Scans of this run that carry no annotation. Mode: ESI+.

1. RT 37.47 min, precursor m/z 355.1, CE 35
• 145.0 ... 457
• 163.0 ... 9146
• 164.0 ... 10000

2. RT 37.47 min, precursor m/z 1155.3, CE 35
• 407.2 ... 994
• 409.3 ... 2551
• 425.2 ... 625
• 433.1 ... 543
• 451.1 ... 1525
• 517.2 ... 582
• 559.2 ... 543
• 571.2 ... 448
• 577.1 ... 10000
• 579.1 ... 4055
• 695.1 ... 1302
• 697.2 ... 793
• 741.1 ... 442
• 865.2 ... 536
• 867.0 ... 3779
• 985.2 ... 1117
• 987.1 ... 470
• 1003.2 ... 1074

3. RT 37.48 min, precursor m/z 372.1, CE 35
• 132.9 ... 10000
• 177.0 ... 1339
• 178.0 ... 3130
• 210.2 ... 733
• 221.5 ... 784
• 238.1 ... 750
• 264.9 ... 2186
• 299.9 ... 1180
• 308.6 ... 2747
• 327.1 ... 1929
• 328.3 ... 2498
• 330.1 ... 2039
• 342.3 ... 1370
• 344.8 ... 914
• 353.2 ... 770
• 354.2 ... 9224
• 355.3 ... 4888
• 371.9 ... 3362

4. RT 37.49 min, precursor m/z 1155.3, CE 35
• 409.1 ... 1964
• 425.1 ... 914
• 427.1 ... 568
• 451.1 ... 1448
• 559.2 ... 889
• 577.0 ... 10000
• 578.6 ... 1624
• 579.3 ... 3213
• 695.2 ... 785
• 697.0 ... 574
• 715.0 ... 671
• 740.9 ... 484
• 864.9 ... 1108
• 866.4 ... 631
• 867.1 ... 4182
• 985.1 ... 1364
• 987.1 ... 564
• 1003.0 ... 1334

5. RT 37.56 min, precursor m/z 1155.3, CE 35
• 407.2 ... 781
• 409.1 ... 1896
• 425.2 ... 534
• 427.0 ... 523
• 433.2 ... 656
• 451.1 ... 1825
• 517.0 ... 548
• 559.2 ... 1013
• 577.1 ... 10000
• 579.1 ... 3511
• 695.2 ... 900
• 696.9 ... 803
• 713.0 ... 696
• 715.1 ... 707
• 865.0 ... 1002
• 867.0 ... 3137
• 985.2 ... 1993
• 1003.1 ... 897

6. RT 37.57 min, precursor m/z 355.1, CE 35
• 145.0 ... 343
• 162.9 ... 8633
• 164.0 ... 10000

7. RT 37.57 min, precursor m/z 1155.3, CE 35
• 407.2 ... 765
• 409.2 ... 1420
• 425.2 ... 1045
• 427.1 ... 537
• 433.1 ... 670
• 451.1 ... 1562
• 559.1 ... 892
• 577.0 ... 10000
• 579.1 ... 3967
• 695.3 ... 934
• 697.1 ... 687
• 715.1 ... 540
• 741.1 ... 727
• 865.0 ... 1232
• 866.5 ... 884
• 867.2 ... 5073
• 985.1 ... 935
• 1003.1 ... 1088

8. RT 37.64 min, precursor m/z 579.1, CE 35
• 247.2 ... 2292
• 248.2 ... 1869
• 289.1 ... 1188
• 290.1 ... 1298
• 291.1 ... 4031
• 292.1 ... 3706
• 293.2 ... 2495
• 301.1 ... 1488
• 302.1 ... 2140
• 303.1 ... 1327
• 409.1 ... 2113
• 410.1 ... 4360
• 411.1 ... 5625
• 412.2 ... 1443
• 413.2 ... 1830
• 427.1 ... 4375
• 428.0 ... 10000
• 429.2 ... 8530

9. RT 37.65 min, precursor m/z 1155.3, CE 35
• 409.0 ... 1650
• 427.0 ... 1033
• 433.2 ... 815
• 437.1 ... 916
• 451.1 ... 1250
• 535.3 ... 748
• 559.2 ... 1214
• 577.0 ... 10000
• 578.1 ... 1320
• 579.2 ... 5781
• 695.1 ... 835
• 697.2 ... 1184
• 864.9 ... 2104
• 867.0 ... 6040
• 868.1 ... 798
• 877.1 ... 927
• 985.3 ... 1947
• 1003.3 ... 1633

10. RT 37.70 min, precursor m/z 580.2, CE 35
• 247.0 ... 2303
• 271.1 ... 524
• 275.0 ... 606
• 289.0 ... 1349
• 291.0 ... 4556
• 292.1 ... 729
• 301.0 ... 2133
• 302.1 ... 443
• 303.1 ... 707
• 409.2 ... 4849
• 410.1 ... 1520
• 411.1 ... 1387
• 412.1 ... 486
• 427.0 ... 10000
• 428.1 ... 2659
• 439.1 ... 447
• 453.1 ... 809
• 561.1 ... 441

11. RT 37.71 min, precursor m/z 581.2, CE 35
• 247.1 ... 2133
• 248.1 ... 2250
• 289.1 ... 1389
• 290.0 ... 957
• 291.1 ... 3513
• 292.1 ... 3347
• 293.2 ... 2189
• 301.0 ... 1472
• 302.0 ... 1716
• 303.1 ... 1516
• 409.2 ... 2329
• 410.2 ... 4292
• 411.1 ... 4722
• 412.2 ... 1318
• 413.3 ... 1008
• 427.1 ... 3916
• 428.1 ... 10000
• 429.2 ... 8003

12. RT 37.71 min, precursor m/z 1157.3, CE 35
• 409.1 ... 1415
• 451.1 ... 1660
• 576.4 ... 1331
• 577.2 ... 6807
• 578.2 ... 8096
• 579.2 ... 4050
• 580.1 ... 2693
• 581.3 ... 884
• 698.2 ... 1199
• 850.2 ... 1099
• 865.6 ... 1106
• 866.5 ... 2213
• 867.9 ... 10000
• 877.2 ... 961
• 878.1 ... 1309
• 986.2 ... 2515
• 1029.9 ... 3293
• 1138.2 ... 1158

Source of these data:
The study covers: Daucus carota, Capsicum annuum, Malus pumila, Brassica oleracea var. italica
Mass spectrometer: LTQ-FT (Thermo Fisher Scientific)
Run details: tissue: fruit; isolate: KDRI2022_SE62_KP001; organism: Malus pumila
Project: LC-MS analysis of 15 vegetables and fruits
